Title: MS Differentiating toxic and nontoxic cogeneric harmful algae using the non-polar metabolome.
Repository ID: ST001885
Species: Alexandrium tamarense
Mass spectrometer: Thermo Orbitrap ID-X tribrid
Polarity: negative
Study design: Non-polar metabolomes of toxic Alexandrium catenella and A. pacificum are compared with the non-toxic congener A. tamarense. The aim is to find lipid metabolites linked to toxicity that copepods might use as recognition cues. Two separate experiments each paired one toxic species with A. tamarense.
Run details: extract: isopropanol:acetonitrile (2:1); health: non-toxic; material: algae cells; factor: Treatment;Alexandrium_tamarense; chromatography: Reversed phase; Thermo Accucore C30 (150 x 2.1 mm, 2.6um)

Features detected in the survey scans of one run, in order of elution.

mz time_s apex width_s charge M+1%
654.349 55 2.5e5 9 - -
255.124 55 2.4e5 10 - -
277.112 55 2.1e5 6 - -
461.151 55 2.0e5 6 - -
439.175 55 2.0e5 7 - -
463.234 55 1.8e5 6 - -
369.192 55 1.8e5 9 - -
375.181 55 1.8e5 5 - -
679.349 55 1.7e5 6 - -
741.386 55 1.6e5 9 - -
257.820 55 1.6e5 7 - -
269.140 55 1.6e5 12 - -
399.148 55 1.4e5 8 - -
255.114 55 1.4e5 6 - -
385.166 56 5.6e5 8 1 32
569.260 56 4.2e5 7 - -
321.171 56 3.7e5 14 1 30
662.341 56 3.1e5 20 - -
407.208 56 3.0e5 9 - -
249.114 56 2.8e5 10 - -
525.272 56 2.7e5 9 - -
371.186 56 2.2e5 14 - -
173.436 56 2.2e5 8 - -
307.155 56 2.1e5 9 - -
817.402 56 1.9e5 12 - -
461.219 56 1.4e5 6 - -
233.119 56 1.3e5 6 - -
733.329 56 4.3e5 10 1 39
383.153 56 2.7e5 10 - -
663.354 56 2.0e5 10 - -
563.262 56 1.9e5 8 - -
287.104 56 1.7e5 4 - -
227.129 56 1.7e5 4 - -
183.103 56 1.4e5 6 - -
407.163 56 1.4e5 3 - -
589.286 57 5.8e5 10 - -
751.339 57 5.5e5 9 - -
572.279 57 5.1e5 9 - -
723.339 57 4.9e5 19 - -
561.247 57 3.5e5 8 - -
